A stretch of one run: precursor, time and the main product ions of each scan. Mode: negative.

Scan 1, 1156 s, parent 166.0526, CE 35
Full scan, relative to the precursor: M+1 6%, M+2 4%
Mass | I
60.992 | 2
68.994 | 14
79.956 | 37
80.964 | 3
122.031 | 1
122.966 | 6
140.976 | 3
166.053 | 100

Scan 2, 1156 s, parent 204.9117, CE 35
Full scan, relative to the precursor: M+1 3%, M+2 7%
Mass | I
56.994 | 76
59.984 | 13
72.968 | 5
99.041 | 3
111.944 | 3
114.963 | 15
120.971 | 4
130.936 | 3
144.878 | 3
188.110 | 3
204.912 | 100

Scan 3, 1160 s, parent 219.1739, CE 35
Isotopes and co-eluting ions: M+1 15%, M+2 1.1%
Mass | I
60.992 | 1
219.174 | 100

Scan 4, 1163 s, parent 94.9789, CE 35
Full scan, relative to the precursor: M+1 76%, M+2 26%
Mass | I
76.968 | 100
94.979 | 80

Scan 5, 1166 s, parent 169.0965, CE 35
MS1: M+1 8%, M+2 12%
Mass | I
67.927 | 5
68.063 | 5
96.125 | 5
119.942 | 6
125.096 | 16
142.122 | 15
150.938 | 5
169.097 | 100

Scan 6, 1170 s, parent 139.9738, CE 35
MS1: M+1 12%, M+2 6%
Mass | I
50.939 | 7
60.992 | 77
72.968 | 11
74.992 | 10
87.955 | 10
95.984 | 100

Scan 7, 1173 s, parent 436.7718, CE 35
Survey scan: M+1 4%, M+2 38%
Mass | I
72.968 | 3
236.860 | 100
254.870 | 4

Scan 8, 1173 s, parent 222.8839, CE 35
Mass | I
56.994 | 100
59.984 | 41
72.968 | 23
74.966 | 20
86.084 | 15
107.112 | 15
114.964 | 21
204.911 | 19
222.885 | 67

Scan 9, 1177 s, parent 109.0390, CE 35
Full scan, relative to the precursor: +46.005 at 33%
Mass | I
68.455 | 98
75.247 | 80
99.414 | 100

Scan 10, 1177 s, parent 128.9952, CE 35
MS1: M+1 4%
Mass | I
51.049 | 3
58.992 | 89
68.994 | 76
85.028 | 17
85.065 | 5
104.960 | 4
128.995 | 100

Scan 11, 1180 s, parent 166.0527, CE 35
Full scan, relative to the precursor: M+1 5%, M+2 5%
Mass | I
68.994 | 13
79.956 | 35
80.963 | 2
166.053 | 100

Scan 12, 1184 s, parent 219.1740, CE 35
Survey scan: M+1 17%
Mass | I
60.992 | 1
219.174 | 100

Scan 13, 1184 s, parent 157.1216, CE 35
Mass | I
74.992 | 35
75.993 | 4
90.970 | 14
102.054 | 3
113.059 | 6
113.096 | 3
138.940 | 3
142.185 | 2
157.122 | 100

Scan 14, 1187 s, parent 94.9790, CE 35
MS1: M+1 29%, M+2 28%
Mass | I
76.968 | 100
94.979 | 81

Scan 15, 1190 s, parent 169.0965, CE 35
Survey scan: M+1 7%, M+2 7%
Mass | I
71.012 | 6
98.083 | 4
125.096 | 5
142.122 | 6
169.097 | 100

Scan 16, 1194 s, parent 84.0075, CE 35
Mass | I
51.807 | 100
54.851 | 88
55.993 | 97

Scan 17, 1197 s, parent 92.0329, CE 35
Mass | I
53.898 | 7
65.013 | 9
73.010 | 19
74.989 | 12
75.989 | 12
92.033 | 100

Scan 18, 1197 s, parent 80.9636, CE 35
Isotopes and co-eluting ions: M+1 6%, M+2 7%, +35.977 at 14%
Mass | I
54.327 | 2
56.677 | 3
63.492 | 2
71.181 | 2
80.963 | 100

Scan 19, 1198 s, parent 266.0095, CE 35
Mass | I
55.000 | 2
68.101 | 3
79.956 | 4
134.160 | 3
166.053 | 100

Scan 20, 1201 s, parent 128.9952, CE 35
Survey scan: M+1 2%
Mass | I
58.992 | 74
68.994 | 66
73.027 | 4
85.028 | 15
110.004 | 4
128.995 | 100

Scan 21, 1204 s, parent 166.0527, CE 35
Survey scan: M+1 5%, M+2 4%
Mass | I
60.991 | 1
68.994 | 8
79.956 | 35
80.963 | 3
122.966 | 4
140.976 | 3
166.053 | 100

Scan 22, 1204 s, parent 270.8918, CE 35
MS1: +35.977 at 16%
Mass | I
68.044 | 7
83.955 | 7
105.049 | 10
166.053 | 24
181.067 | 9
214.925 | 12
249.015 | 9
252.880 | 21
270.891 | 100

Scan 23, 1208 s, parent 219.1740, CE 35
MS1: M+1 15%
Mass | I
78.957 | 1
94.991 | 1
219.174 | 100

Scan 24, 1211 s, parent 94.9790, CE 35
Mass | I
58.970 | 3
76.968 | 100
94.979 | 78

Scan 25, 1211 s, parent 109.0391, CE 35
Mass | I
63.581 | 100
84.611 | 96

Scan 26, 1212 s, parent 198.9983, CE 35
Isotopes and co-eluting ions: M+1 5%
Mass | I
58.992 | 22
60.992 | 6
68.994 | 22
78.957 | 6
128.995 | 100
130.990 | 2
146.986 | 14
154.958 | 9

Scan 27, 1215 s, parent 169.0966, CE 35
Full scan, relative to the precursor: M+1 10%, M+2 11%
Mass | I
71.012 | 8
94.991 | 6
125.095 | 10
142.121 | 7
153.091 | 6
169.097 | 100

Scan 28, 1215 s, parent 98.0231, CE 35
Mass | I
60.992 | 6
68.994 | 6
78.974 | 4
82.025 | 4
98.023 | 100

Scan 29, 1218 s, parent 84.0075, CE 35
Mass | I
51.915 | 91
56.757 | 100
58.518 | 92

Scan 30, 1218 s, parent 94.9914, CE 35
Mass | I
58.970 | 2
76.968 | 60
94.991 | 100

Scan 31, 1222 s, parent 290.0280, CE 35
Mass | I
51.979 | 5
71.223 | 5
72.467 | 5
89.132 | 6
105.346 | 6
139.744 | 6
166.052 | 100
259.473 | 6

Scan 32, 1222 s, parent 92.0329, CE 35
Mass | I
65.013 | 24
73.010 | 9
92.033 | 100

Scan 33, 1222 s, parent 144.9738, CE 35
Mass | I
56.994 | 100
60.992 | 19
83.048 | 7
99.041 | 7
100.984 | 20
101.059 | 9

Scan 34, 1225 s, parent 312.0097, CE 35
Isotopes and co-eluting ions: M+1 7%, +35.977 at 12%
Mass | I
79.956 | 7
166.053 | 100
292.235 | 4

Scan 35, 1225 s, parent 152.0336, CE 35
Mass | I
75.057 | 7
78.953 | 7
78.957 | 53
122.036 | 26
152.033 | 100

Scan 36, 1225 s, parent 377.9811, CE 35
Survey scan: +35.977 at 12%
Mass | I
60.992 | 4
78.958 | 5
81.095 | 4
99.875 | 4
100.001 | 4
165.078 | 4
166.053 | 100
211.123 | 4
359.086 | 4

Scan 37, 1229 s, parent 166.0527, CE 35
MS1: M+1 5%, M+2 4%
Mass | I
60.992 | 2
68.994 | 8
79.956 | 37
80.963 | 3
122.966 | 7
140.976 | 3
166.053 | 100

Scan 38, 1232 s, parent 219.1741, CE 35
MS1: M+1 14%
Mass | I
219.089 | 1
219.130 | 1
219.174 | 100
219.208 | 1
219.270 | 1

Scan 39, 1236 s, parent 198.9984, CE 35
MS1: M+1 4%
Mass | I
58.992 | 24
68.994 | 27
78.957 | 7
128.995 | 100
146.986 | 15
154.958 | 15
176.940 | 2
180.956 | 2

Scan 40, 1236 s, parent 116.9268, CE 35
Mass | I
57.008 | 2
59.012 | 2
60.992 | 70
71.049 | 2
72.968 | 26
73.028 | 20
74.933 | 2
99.924 | 18
116.927 | 100

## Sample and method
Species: Mus musculus
Mass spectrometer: Thermo Q Exactive Orbitrap
Run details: time: embryonic day 12; material: fetal heart; health: diabetic pregnancy (hyperglycemic); treatment: 13C-glucose infusion of dam for 3 hours; genotype: Akita diabetic dam
Title: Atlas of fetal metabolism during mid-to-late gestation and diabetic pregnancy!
